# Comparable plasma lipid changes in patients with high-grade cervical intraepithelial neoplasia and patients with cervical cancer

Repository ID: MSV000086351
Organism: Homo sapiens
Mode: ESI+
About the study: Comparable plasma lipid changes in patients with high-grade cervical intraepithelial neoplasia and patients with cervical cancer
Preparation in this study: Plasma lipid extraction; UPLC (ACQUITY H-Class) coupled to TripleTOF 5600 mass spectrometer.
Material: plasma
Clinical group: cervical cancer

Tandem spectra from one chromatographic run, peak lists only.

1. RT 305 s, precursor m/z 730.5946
347.917|5
485.177|5
566.842|5
573.495|5
598.966|5
624.153|5
624.368|5
624.817|5
626.750|5
642.966|5
645.792|5
668.577|5
668.840|5
668.921|5
669.005|5
730.585|72
730.593|72
730.605|100

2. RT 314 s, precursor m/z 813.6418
59.069|3
689.764|3
689.913|3
709.722|3
724.945|3
725.874|3
730.411|3
751.610|3
751.711|3
751.862|3
813.630|78
813.638|100

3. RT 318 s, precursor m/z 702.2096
371.087|10
371.098|14
429.071|7
445.104|10
667.183|10
702.202|100
702.214|52

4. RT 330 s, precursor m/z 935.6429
642.816|5
806.452|5
806.541|5
811.689|5
815.308|5
829.709|5
831.806|5
842.873|5
847.478|5
847.852|5
852.516|5
896.822|5
918.638|5
932.746|5
935.635|100
935.648|79

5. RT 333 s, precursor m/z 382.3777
59.062|45
59.066|35
59.074|10
103.130|10
382.377|100

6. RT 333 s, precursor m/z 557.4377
105.068|5
212.136|5
436.852|5
437.065|5
437.925|5
446.511|5
451.811|5
455.709|5
470.007|5
495.838|5
505.032|5
557.433|100
557.443|89

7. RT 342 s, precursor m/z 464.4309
431.089|25
447.105|25
447.111|39
447.123|25
447.129|29
447.389|22
447.395|43
447.404|100
447.410|57
447.416|50
447.422|32
464.427|57
464.433|61

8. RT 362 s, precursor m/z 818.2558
55.022|2
59.068|7
818.247|100
818.259|62
818.267|76

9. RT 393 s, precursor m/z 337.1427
59.063|100

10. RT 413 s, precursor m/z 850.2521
341.005|10
355.069|40
371.084|20
573.499|20
815.206|20
833.513|30
850.247|100
850.256|90

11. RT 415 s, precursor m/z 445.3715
59.063|100
428.368|50
428.383|62
429.088|38
445.366|100
445.375|38

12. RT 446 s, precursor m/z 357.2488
59.065|5
250.194|10
297.269|15
357.245|100

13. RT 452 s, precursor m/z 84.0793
84.046|11
84.055|5
84.080|94
84.083|100
84.089|47

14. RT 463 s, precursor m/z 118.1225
58.065|8
72.078|8
72.086|12
86.096|40
86.100|28
100.109|8
101.119|12
101.124|32
118.121|95
118.124|100

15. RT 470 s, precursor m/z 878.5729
601.489|49
601.500|33
601.507|49
601.517|44
601.528|72
861.540|60
878.572|95
878.581|100

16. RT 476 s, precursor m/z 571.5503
562.901|7
571.542|80
571.552|100

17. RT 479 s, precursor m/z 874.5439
137.088|5
196.142|5
570.533|9
761.751|5
762.972|5
874.533|100
874.542|72
874.550|67

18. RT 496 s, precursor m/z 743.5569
570.549|10
571.515|10
571.525|47
571.535|76
571.548|100
571.559|90
571.569|51
571.575|33
743.559|86

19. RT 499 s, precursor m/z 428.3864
59.065|11
59.075|5
88.110|17
244.121|5
277.147|5
286.112|5
302.171|5
344.988|5
345.156|5
366.940|5
369.304|5
428.381|89
428.387|100

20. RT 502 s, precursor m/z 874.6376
816.566|23
816.582|39
874.636|92
874.644|100

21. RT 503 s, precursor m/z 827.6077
769.544|51
769.556|87
769.568|54
769.591|12
827.605|88
827.613|100

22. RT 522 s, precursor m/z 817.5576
806.556|42
806.572|42
817.551|100
817.559|64

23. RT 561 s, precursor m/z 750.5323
120.091|3
391.222|3
391.272|3
391.294|6
392.290|3
609.514|6
609.531|9
748.231|6
750.529|100

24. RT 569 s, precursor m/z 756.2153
184.073|100
313.311|32
726.767|32
732.572|32
752.604|32
754.179|32

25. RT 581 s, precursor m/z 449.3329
59.064|21
59.074|6
301.111|2
319.191|2
366.212|2
391.208|2
449.338|100

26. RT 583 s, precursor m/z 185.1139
81.041|10
84.079|21
144.055|10
166.964|10
185.111|63
185.117|100

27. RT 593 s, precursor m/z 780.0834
753.610|83
755.605|50
755.624|58
775.577|100
775.605|75
780.077|83
780.085|100

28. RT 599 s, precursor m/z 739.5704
184.073|4
254.271|4
556.486|4
556.532|4
598.527|4
673.976|4
680.503|4
687.742|4
721.558|4
737.234|4
737.280|4
739.564|100
739.572|95

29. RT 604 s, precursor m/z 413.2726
58.888|3
59.062|3
87.050|3
131.056|3
211.208|3
292.212|3
293.164|3
299.184|3
301.145|7
308.960|3
318.190|3
327.177|3
333.140|3
346.209|3
349.199|3
354.239|3
413.271|100

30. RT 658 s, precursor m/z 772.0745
760.560|25
760.572|31
760.584|42
760.591|31
761.554|23
761.562|37
761.574|46
761.585|46
772.067|69
772.083|100

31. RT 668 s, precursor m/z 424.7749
343.177|9
343.185|30
343.190|52
343.195|26
343.201|30
424.777|100

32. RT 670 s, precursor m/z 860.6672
860.508|22
860.521|22
860.529|28
860.537|33
860.550|39
860.558|45
860.566|33
860.591|52
860.600|63
860.612|57
860.625|59
860.637|62
860.649|93
860.658|100
860.666|86
860.683|79
860.695|42

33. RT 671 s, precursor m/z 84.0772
50.005|5
84.079|100

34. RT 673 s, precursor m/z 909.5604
133.088|3
838.608|6
879.533|6
909.556|74
909.569|100

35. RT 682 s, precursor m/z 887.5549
786.568|24
786.588|59
786.608|49
843.523|20
887.551|100
887.564|40

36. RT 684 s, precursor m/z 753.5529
184.066|3
213.130|3
213.165|3
267.211|3
303.268|3
307.304|3
364.277|3
389.311|3
390.064|3
390.273|3
390.318|3
391.264|7
612.554|11
753.557|100

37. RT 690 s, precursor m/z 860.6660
787.581|16
860.670|100
860.678|92

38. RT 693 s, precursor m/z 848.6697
790.601|69
848.666|100

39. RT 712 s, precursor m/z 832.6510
774.581|47
774.589|82
774.597|62
774.609|51
774.621|54
832.644|100
832.653|97
832.661|93

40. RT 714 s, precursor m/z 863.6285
776.546|10
834.616|16
863.616|100
863.629|80
863.637|96

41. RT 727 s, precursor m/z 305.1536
88.021|4
288.212|9
305.150|100
305.155|55

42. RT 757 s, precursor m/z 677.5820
59.062|28
280.274|5
432.786|5
493.311|5
527.918|5
595.037|5
617.331|5
619.404|5
633.734|5
633.812|5
641.497|5
677.576|78
677.590|100

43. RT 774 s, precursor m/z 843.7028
785.584|9
785.624|27
785.632|36
785.640|78
785.655|100
785.667|91
785.679|37
811.624|9
811.672|14
843.693|58
843.702|45
843.714|54

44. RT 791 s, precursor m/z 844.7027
786.618|31
786.638|92
786.658|95
786.670|71
786.678|42
786.686|34
844.700|77
844.712|100

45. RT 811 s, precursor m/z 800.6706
184.076|4
800.664|100
800.680|74

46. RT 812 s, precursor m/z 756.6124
576.555|16
615.570|22
738.596|27
738.608|71
738.619|44
738.627|38
756.610|100
756.618|66

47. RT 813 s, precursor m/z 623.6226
59.064|18
623.617|100
623.627|73

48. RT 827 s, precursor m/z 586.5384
313.266|38
313.273|42
551.484|38
551.490|35
551.500|58
551.514|54
551.520|31
551.527|15
569.452|12
569.526|12
586.531|50
586.541|100

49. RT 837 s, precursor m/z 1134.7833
182.172|4
835.624|8
1116.778|8
1134.769|100
1134.783|64
1134.792|61

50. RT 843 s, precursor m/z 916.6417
916.586|22
916.603|60
916.620|100
916.628|96
916.637|88
916.646|93
916.658|53
916.688|28
916.701|19
916.761|49
916.787|74
916.795|51
916.804|42
916.817|35

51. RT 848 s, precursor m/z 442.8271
59.062|3
404.310|11
412.029|7
413.194|7
413.292|18
413.309|71
413.315|100
413.320|50
413.332|18
413.809|21
442.823|43
442.829|50

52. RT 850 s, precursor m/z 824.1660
811.657|19
813.655|38
813.663|48
813.675|100
813.687|72
813.699|43
824.155|52
824.167|43

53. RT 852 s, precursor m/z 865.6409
809.647|10
836.647|10
837.669|10
865.632|96
865.644|100

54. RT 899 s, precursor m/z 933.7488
896.682|7
933.739|81
933.747|100
933.756|54

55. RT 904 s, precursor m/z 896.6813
896.426|7
896.515|7
896.599|10
896.620|21
896.637|38
896.650|52
896.663|95
896.692|85
896.709|68
896.718|74
896.735|100
896.743|53
896.752|49
896.760|56
896.777|39
896.798|10

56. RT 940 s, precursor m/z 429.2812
59.066|21
88.112|10
165.086|10
429.278|100

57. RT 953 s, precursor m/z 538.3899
260.137|13
283.046|13
417.033|20
505.098|20
521.116|20
521.142|27
536.644|14
538.390|100

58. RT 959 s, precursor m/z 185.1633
84.081|74
100.112|24
126.091|38
142.939|24
143.115|24
166.965|24
167.971|24
185.163|100

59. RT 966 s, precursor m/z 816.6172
301.990|6
799.618|12
814.114|12
816.608|100
816.616|50
816.624|93

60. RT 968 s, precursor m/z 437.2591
377.115|25
377.129|43
377.179|16
377.212|16
379.204|25
437.257|100

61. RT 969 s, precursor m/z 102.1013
58.069|23
60.048|100
60.083|92
74.099|46

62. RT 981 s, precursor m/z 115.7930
72.082|4
74.098|100

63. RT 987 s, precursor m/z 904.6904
904.466|10
904.513|25
904.577|15
904.662|55
904.679|85
904.687|75
904.704|100
904.717|50
904.751|25
904.806|15
904.819|25
904.968|20
905.061|10

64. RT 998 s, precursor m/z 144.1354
59.068|16
60.044|25
102.091|50
102.094|25
102.128|16
144.135|100

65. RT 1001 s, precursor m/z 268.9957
104.994|30
186.989|41
186.994|64
187.000|41
251.963|30
268.994|100

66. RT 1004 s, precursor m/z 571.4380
409.217|12
513.312|17
562.907|21
562.924|21
569.658|12
571.430|100
571.440|66

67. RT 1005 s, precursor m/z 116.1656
72.082|5
74.099|100

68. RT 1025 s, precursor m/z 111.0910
55.025|4
55.059|8
68.052|12
69.002|4
69.043|4
69.050|4
69.067|4
69.072|8
83.059|8
83.067|12
96.065|8
109.036|4
111.087|80
111.090|64
111.095|100

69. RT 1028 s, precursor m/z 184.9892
84.081|58
142.948|28
167.969|44
184.990|100

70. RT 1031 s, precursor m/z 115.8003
72.084|6
74.098|100

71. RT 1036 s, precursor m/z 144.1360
58.072|5
60.044|11
60.053|11
102.090|39
102.102|11
102.126|17
144.134|61
144.138|100

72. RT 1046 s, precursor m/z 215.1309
59.063|100
59.074|44
154.963|28
156.944|28
156.948|58
156.955|44
173.091|28
173.126|58
215.127|72

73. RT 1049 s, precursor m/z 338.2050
59.062|69
59.067|30
59.075|10
60.063|10
60.068|10
338.201|35
338.209|100

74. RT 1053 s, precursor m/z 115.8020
72.081|7
72.086|4
74.098|100
